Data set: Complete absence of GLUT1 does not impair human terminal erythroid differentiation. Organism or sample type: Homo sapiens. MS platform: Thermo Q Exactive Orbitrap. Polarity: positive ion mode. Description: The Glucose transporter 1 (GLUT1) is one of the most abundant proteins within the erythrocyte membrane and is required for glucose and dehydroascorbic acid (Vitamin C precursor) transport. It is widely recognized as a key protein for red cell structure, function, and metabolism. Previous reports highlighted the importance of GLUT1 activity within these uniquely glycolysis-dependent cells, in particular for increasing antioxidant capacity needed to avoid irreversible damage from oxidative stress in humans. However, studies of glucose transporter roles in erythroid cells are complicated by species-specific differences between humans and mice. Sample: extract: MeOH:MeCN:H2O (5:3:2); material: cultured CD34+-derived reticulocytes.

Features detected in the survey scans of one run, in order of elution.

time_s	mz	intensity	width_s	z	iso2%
77	181.5320	8.2e3	3	-	-
77	148.9326	8.0e3	5	-	-
77	87.5063	1.2e4	5	-	-
78	743.1942	9.1e3	5	-	-
78	130.9665	1.4e5	49	-	-
78	130.0081	9.8e4	52	-	-
78	126.9722	6.1e4	57	-	-
78	154.9668	5.8e4	55	-	-
78	171.9929	3.0e4	49	-	-
78	90.0091	1.5e4	17	-	-
78	113.0965	1.4e4	45	-	-
78	257.2473	1.3e4	39	-	-
78	195.9936	1.3e4	42	-	-
78	79.5204	1.3e4	20	-	-
78	164.9950	1.2e4	34	-	-
78	388.0222	1.1e4	5	-	-
78	83.0499	1.1e4	29	-	-
78	157.9738	9.9e3	16	-	-
78	182.1176	9.4e3	6	-	-
78	112.0066	9.3e3	3	-	-
78	537.1659	9.0e3	4	-	-
78	281.9459	8.7e3	11	-	-
78	140.0707	7.6e3	3	-	-
79	120.0239	6.2e4	49	-	-
79	741.1944	1.6e4	51	-	-
79	159.0063	1.4e4	39	-	-
79	360.0229	1.1e4	12	-	-
79	125.0027	1.1e4	34	-	-
79	184.1445	1.0e4	3	-	-
79	103.0395	9.5e3	11	-	-
79	169.9773	8.2e3	3	-	-
79	217.0659	8.7e3	6	-	-
80	120.0811	2.8e5	16	1	-
80	132.0037	2.1e4	51	-	-
81	152.0473	8.4e3	9	-	-
81	151.1118	1.3e4	37	-	-
81	138.0662	1.0e4	25	-	-
81	70.5152	7.9e3	4	-	-
82	197.1033	1.4e4	26	-	-
82	133.1013	9.4e3	16	-	-
82	167.0896	3.1e4	16	-	-
82	150.0267	1.8e4	54	-	-
82	97.0402	1.3e4	38	-	-
83	158.0029	2.9e5	55	-	-
83	79.0187	2.1e5	45	-	-
83	159.9692	1.3e5	49	-	-
83	139.9632	4.2e4	53	-	-
83	143.0396	3.0e4	50	-	-
83	137.9642	2.4e4	53	-	-
83	149.0598	2.0e4	20	-	-
83	279.0908	2.0e4	9	-	-
83	217.9599	1.2e4	26	-	-
83	200.0786	1.0e4	31	-	-
83	140.9856	9.4e3	12	-	-
83	213.1848	8.9e3	8	-	-
83	154.9417	8.8e3	7	-	-
83	151.1481	8.2e3	11	-	-
83	98.0718	6.0e4	54	-	-
83	106.9924	5.1e4	50	-	-
83	208.9437	1.3e4	34	-	-
83	150.0142	1.2e4	38	-	-
83	89.0716	1.1e4	32	-	-
83	100.0875	8.8e3	4	-	-
84	110.5222	1.1e4	19	-	-
84	184.1445	9.9e3	17	-	-
85	98.9847	2.6e5	19	-	-
85	99.0142	4.1e4	4	-	-
85	190.9929	1.9e4	40	-	-
85	187.0939	2.3e4	17	-	-
85	293.1745	1.4e4	40	-	-
85	331.2839	1.3e4	18	-	-
85	71.0864	1.3e4	35	-	-
85	96.9615	1.2e4	38	-	-
85	345.8936	1.1e4	6	-	-
85	170.0812	1.1e4	11	-	-
85	118.0688	1.0e4	23	-	-
85	324.2169	9.4e3	5	-	-
85	239.2368	9.3e3	14	-	-
85	111.9848	8.7e3	14	-	-
86	148.0185	1.9e4	40	-	-
86	143.9968	1.8e4	41	-	-
86	87.5065	1.2e4	3	-	-
86	759.2219	9.5e3	17	-	-
86	141.9791	2.4e4	40	-	-
86	554.1757	1.6e4	46	-	-
86	299.0615	1.4e4	43	-	-
86	413.2660	1.3e4	34	-	-
86	207.9853	1.2e4	33	-	-
86	217.0659	9.6e3	7	-	-
86	180.9898	9.5e3	18	-	-
87	221.0920	1.2e4	18	-	-
87	667.1759	1.1e4	30	-	-
87	206.0668	1.0e4	35	-	-
87	70.0742	7.9e3	8	-	-
87	122.0195	2.0e4	49	-	-
87	145.0352	1.7e4	41	-	-
87	143.0703	1.5e4	44	-	-
87	243.1702	1.0e4	7	-	-
88	84.9604	6.3e4	51	-	-
88	149.9666	1.5e4	42	-	-
88	464.1307	1.1e4	16	-	-
88	155.0703	7.0e3	4	-	-
89	91.0282	1.2e4	12	-	-
89	302.1960	1.1e5	12	1	-
89	280.1623	1.1e4	30	-	-
89	218.1751	9.7e3	9	-	-
90	162.9981	1.2e5	43	-	-
90	628.1942	1.5e4	40	-	-
90	389.1113	1.5e4	45	-	-
90	161.0028	1.4e4	39	-	-
90	98.9562	1.3e4	34	-	-
90	198.0009	1.2e4	17	-	-
90	112.0067	9.5e3	8	-	-
90	182.1177	8.0e3	4	-	-
91	125.9865	1.0e5	55	-	-
91	99.5317	1.7e4	39	-	-
91	229.1797	9.8e3	18	-	-
91	137.9869	3.8e4	40	-	-
91	129.0912	1.7e4	44	-	-
91	267.1565	1.6e4	35	-	-
91	610.1838	1.6e4	43	-	-
91	126.9556	1.3e4	35	-	-
91	164.9300	1.2e4	36	-	-
91	70.5152	1.0e4	5	-	-
91	324.2168	8.0e3	7	-	-
92	112.0873	1.3e5	62	1	-
92	142.1107	3.4e4	61	-	-
92	205.0859	1.4e4	45	-	-
92	233.1493	1.1e4	4	-	-
92	113.0350	7.4e3	6	-	-
92	103.0507	7.0e3	5	-	-
92	176.0134	1.7e4	43	-	-
92	520.1392	1.0e4	20	-	-
92	241.2160	9.0e3	15	-	-
92	211.9405	7.3e3	5	-	-
93	87.5062	1.0e4	3	-	-
93	103.0395	8.9e3	7	-	-
93	116.9623	7.3e3	3	-	-
93	88.0238	4.5e4	42	-	-
93	215.9116	1.1e4	5	-	-
93	151.0755	1.0e4	20	-	-
93	104.1075	9.4e3	5	-	-
94	200.9723	5.1e4	60	-	-
94	167.9771	4.8e4	41	-	-
94	138.9860	3.0e4	42	-	-
94	536.1651	2.2e4	49	-	-
94	301.1409	1.3e4	26	-	-
94	162.0019	1.3e4	35	-	-
94	91.0580	1.2e4	28	-	-
94	444.0313	1.2e4	18	-	-
94	157.0862	1.2e4	33	-	-
94	331.2839	1.1e4	5	-	-
94	703.2135	1.0e4	10	-	-
94	684.2022	9.2e3	16	-	-
94	269.2109	8.8e3	8	-	-
94	83.0223	8.7e3	8	-	-
94	163.0753	7.8e3	6	-	-
94	116.9665	4.9e4	39	-	-
94	148.9770	4.7e4	46	-	-
94	140.9821	2.4e4	44	-	-
94	156.0421	1.4e4	14	-	-
94	121.9664	1.3e4	36	-	-
94	163.9980	1.0e4	32	-	-
94	90.9773	9.9e3	5	-	-
94	149.9529	9.6e3	13	-	-
94	148.9325	9.5e3	3	-	-
94	230.9641	8.7e3	9	-	-
94	743.1941	8.3e3	10	-	-
94	384.9668	8.1e3	5	-	-
94	117.0549	8.1e3	9	-	-
95	141.0658	9.5e3	12	-	-
95	239.2368	8.1e3	4	-	-
95	167.0555	2.6e4	59	-	-
95	593.1572	1.1e4	29	-	-
96	107.9509	1.4e4	36	-	-
96	164.9205	1.1e4	16	-	-
96	132.0768	1.0e4	5	-	-
96	131.1069	9.0e3	26	-	-
96	167.0706	8.8e3	4	-	-
96	629.1948	8.3e3	7	-	-
96	345.8934	7.6e3	4	-	-
96	606.9195	1.4e4	27	-	-
97	213.9226	1.1e4	34	-	-
97	225.0157	3.5e4	29	-	-
97	333.5693	2.3e4	3	-	-
97	299.0790	1.1e4	26	-	-
97	537.1660	1.0e4	15	-	-
97	195.1013	1.0e4	8	-	-
97	152.0473	8.7e3	9	-	-
97	142.9386	7.9e3	5	-	-
97	210.9327	7.6e3	3	-	-
98	222.1124	2.4e5	57	1	-
98	224.1280	2.0e5	11	1	-
98	128.9509	1.8e5	56	-	-
98	322.9925	1.1e5	27	-	-
98	158.1540	6.9e4	4	-	-
98	341.0031	5.5e4	28	-	-
98	362.9849	4.3e4	25	-	-
98	243.0263	4.2e4	28	-	-
98	176.9719	3.3e4	42	-	-
